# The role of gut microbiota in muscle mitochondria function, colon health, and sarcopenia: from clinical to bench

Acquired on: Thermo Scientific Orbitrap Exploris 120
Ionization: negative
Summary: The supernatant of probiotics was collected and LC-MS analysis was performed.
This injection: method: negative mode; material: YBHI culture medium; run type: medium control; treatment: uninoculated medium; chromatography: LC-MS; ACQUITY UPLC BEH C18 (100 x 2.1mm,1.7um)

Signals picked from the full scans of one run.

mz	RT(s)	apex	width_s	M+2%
550.3	111	2.1e5	7	-
284.2	111	1.6e5	5	-
337.1	111	2.1e6	4	-
505.3	111	2.0e6	3	-
523.3	111	1.8e6	3	-
319.1	111	1.7e6	4	-
561.3	111	1.1e6	3	-
297.1	111	1.0e6	4	-
143.0	111	7.2e5	7	-
325.2	111	5.6e5	6	-
149.0	111	5.1e5	11	-
282.1	111	3.7e5	4	-
600.3	111	2.6e5	3	-
71.0	112	2.1e6	7	-
367.1	112	1.9e6	6	-
225.1	112	1.4e6	3	-
578.3	112	1.1e6	3	-
131.0	112	1.1e6	11	-
650.3	112	8.4e5	3	-
616.3	112	5.1e5	4	-
163.0	112	5.0e5	9	-
308.1	112	4.6e5	4	-
652.3	112	3.0e5	5	-
519.2	112	2.9e5	4	-
632.4	112	2.6e5	4	-
482.2	112	2.5e5	5	-
590.4	112	2.2e5	6	-
669.4	112	2.0e5	3	-
531.2	112	1.7e5	4	-
155.0	113	2.5e6	3	-
358.1	113	1.5e6	3	-
278.1	113	1.5e6	6	-
496.2	113	1.4e6	4	-
363.1	113	1.1e6	3	-
73.0	113	5.3e5	23	-
451.2	113	4.4e5	4	-
139.1	113	3.2e5	3	-
196.1	113	3.0e5	7	-
239.1	113	2.5e5	7	-
472.2	113	2.3e5	9	-
203.0	113	1.9e5	7	-
567.3	113	1.7e5	8	-
125.0	113	1.7e5	17	-
426.2	113	3.0e6	4	-
101.0	113	2.4e6	12	-
467.3	113	1.2e6	7	-
473.3	113	6.3e5	5	-
563.2	113	6.3e5	6	-
503.3	113	6.0e5	7	-
546.2	113	5.8e5	3	-
705.4	113	4.7e5	3	-
514.2	113	3.6e5	6	-
520.2	113	3.2e5	4	-
568.3	113	2.6e5	3	-
448.1	113	2.4e5	3	-
334.1	114	2.1e6	4	-
226.1	114	1.4e6	4	-
270.0	114	1.3e6	4	-
777.4	114	9.1e5	3	-
411.1	114	6.7e5	3	-
446.1	114	5.9e5	3	-
717.4	114	3.9e5	3	-
322.1	114	3.5e5	12	-
382.2	114	3.3e5	7	-
618.3	114	2.9e5	4	-
224.1	114	2.8e5	8	-
123.0	114	2.8e5	15	-
521.2	114	2.7e5	3	-
135.9	114	2.1e5	11	-
83.0	114	2.0e5	17	-
763.4	114	1.9e5	3	-
97.0	114	1.7e5	5	-
147.0	115	1.9e6	10	-
352.2	115	1.6e6	3	-
246.1	115	1.5e6	4	-
277.1	115	1.2e6	4	-
260.1	115	1.2e6	5	-
366.2	115	1.1e6	5	-
492.3	115	1.1e6	5	-
357.1	115	8.8e5	5	-
471.3	115	8.1e5	7	-
508.3	115	5.2e5	4	-
495.2	115	4.1e5	7	-
486.2	115	3.8e5	11	-
566.2	115	3.6e5	3	-
320.2	115	3.1e5	3	-
551.2	115	1.8e5	4	-
253.1	115	1.6e5	7	-
199.1	115	2.8e6	6	-
245.1	115	1.9e6	6	-
182.1	115	1.8e6	8	-
457.3	115	5.1e5	8	-
254.1	115	4.6e5	3	-
284.2	115	2.3e5	4	-
538.4	115	1.5e5	3	-
378.2	116	2.4e6	6	-
406.2	116	1.6e6	5	-
355.2	116	1.4e6	3	-
256.1	116	1.3e6	3	-
346.2	116	1.0e6	5	-
507.2	116	9.1e5	3	-
228.0	116	8.8e5	4	-
636.3	116	6.1e5	5	-
296.1	116	6.1e5	4	-
515.3	116	4.6e5	5	-
105.0	116	4.0e5	9	-
516.3	116	3.0e5	6	-
259.1	117	3.1e6	4	-
350.2	117	1.5e6	6	-
271.1	117	1.4e6	3	-
141.0	117	1.3e6	23	-
682.3	117	9.6e5	3	-
385.1	117	6.4e5	3	-
655.3	117	5.7e5	3	-
640.3	117	4.3e5	4	-
642.4	117	3.1e5	4	-
490.2	117	2.7e5	9	-
493.3	117	2.4e5	7	-
702.4	117	2.2e5	4	-
625.4	117	2.2e5	2	-
401.1	117	1.6e5	6	-
672.3	117	1.5e5	3	-
512.2	117	7.8e5	3	-
709.4	117	7.0e5	3	-
667.4	117	5.3e5	3	-
529.3	117	5.0e5	3	-
729.4	117	3.5e5	3	-
669.4	117	2.4e5	2	-
142.0	118	7.7e5	4	-
148.0	118	5.7e5	3	-
557.3	118	5.0e5	3	-
276.1	118	4.3e5	3	-
469.2	118	3.5e5	8	-
743.4	118	3.1e5	3	-
614.3	118	3.1e5	3	-
703.4	118	2.1e5	4	-
418.2	118	1.7e5	3	-
584.4	119	1.5e6	3	-
433.2	119	1.1e6	4	-
420.2	119	9.9e5	3	-
542.4	119	9.2e5	3	-
291.1	119	5.4e5	5	-
127.1	119	3.6e5	5	-
351.2	119	3.5e5	9	-
510.2	119	3.1e5	5	-
414.2	119	2.6e5	14	-
566.4	119	2.5e5	6	-
431.2	119	2.2e5	8	-
251.1	119	2.1e5	7	-
432.2	119	1.9e5	11	-
409.2	119	3.0e6	4	-
287.1	119	2.6e6	5	-
185.2	119	2.0e6	4	-
311.2	119	1.8e6	5	-
348.2	119	1.8e6	4	-
437.3	119	1.7e6	4	-
267.1	119	1.3e6	4	-
289.1	119	1.0e6	4	-
618.4	119	9.3e5	3	-
467.3	119	8.6e5	5	-
544.4	119	7.9e5	4	-
90.0	119	6.0e5	13	-
497.2	119	4.7e5	5	-
151.1	119	4.1e5	4	-
691.3	119	2.9e5	4	-
150.0	119	2.5e5	11	-
135.0	119	2.2e5	7	-
256.2	119	2.1e5	7	-
124.0	119	1.7e5	14	-
481.3	120	3.1e6	3	-
199.1	120	1.9e6	4	-
602.3	120	1.5e6	3	-
358.2	120	1.5e6	9	-
307.1	120	1.1e6	4	-
439.3	120	1.1e6	6	-
363.2	120	1.0e6	3	-
553.2	120	1.0e6	5	-
604.4	120	8.4e5	5	-
443.3	120	8.3e5	3	-
503.3	120	6.9e5	4	-
497.3	120	5.9e5	3	-
384.2	120	5.3e5	7	-
270.1	120	4.5e5	11	-
657.4	120	4.0e5	10	-
539.3	120	3.9e5	3	-
435.2	120	3.8e5	4	-
598.3	120	3.6e5	5	-
475.3	120	3.3e5	7	-
555.2	120	3.3e5	6	-
530.2	120	3.0e5	5	-
582.3	120	2.2e5	5	-
626.4	120	2.0e5	7	-
96.0	120	1.8e5	18	-
236.1	121	1.3e6	5	-
586.3	121	4.6e5	4	-
115.0	121	1.3e6	3	-
532.3	121	8.7e5	7	-
241.1	121	6.6e5	5	-
564.3	121	5.7e5	3	-
298.1	121	4.6e5	5	-
